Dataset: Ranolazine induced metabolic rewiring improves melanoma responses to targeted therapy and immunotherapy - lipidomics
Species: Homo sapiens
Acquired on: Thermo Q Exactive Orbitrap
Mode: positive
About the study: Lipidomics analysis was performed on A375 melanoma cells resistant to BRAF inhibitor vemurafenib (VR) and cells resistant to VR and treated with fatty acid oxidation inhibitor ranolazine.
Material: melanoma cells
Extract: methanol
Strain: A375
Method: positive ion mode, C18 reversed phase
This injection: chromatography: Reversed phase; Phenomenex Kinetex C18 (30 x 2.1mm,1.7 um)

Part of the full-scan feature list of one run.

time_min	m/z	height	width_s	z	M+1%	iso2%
4.77	250.129	4.1e4	5	-	-	-
4.77	215.092	3.6e4	51	-	-	-
4.79	200.060	2.8e5	7	-	-	-
4.79	219.091	2.7e5	5	-	-	-
4.79	277.285	2.6e5	9	1	16	-
4.79	203.113	1.5e5	7	-	-	-
4.79	397.184	2.9e4	7	-	-	-
4.81	207.207	2.2e5	7	-	-	-
4.81	365.106	1.7e5	5	-	-	-
4.81	399.178	1.4e5	7	-	-	-
4.81	184.082	1.2e5	5	-	-	-
4.81	179.176	9.8e4	5	-	-	-
4.81	230.248	9.6e4	12	-	-	-
4.81	297.133	6.1e4	69	-	-	-
4.81	283.117	5.8e4	43	-	-	-
4.81	295.116	5.4e4	7	-	-	-
4.81	133.136	5.2e4	9	-	-	-
4.81	269.100	5.1e4	5	-	-	-
4.81	236.236	4.4e4	5	-	-	-
4.81	250.252	4.0e4	5	-	-	-
4.81	345.154	3.5e4	7	-	-	-
4.84	760.586	1.9e5	8	1	50	-
4.84	734.570	5.3e4	8	-	-	-
4.86	164.921	1.3e5	6	-	-	-
4.86	786.601	9.2e4	8	-	-	-
4.86	132.143	6.3e4	73	-	-	-
4.86	278.180	5.8e4	5	-	-	-
4.86	271.236	3.9e4	5	-	-	-
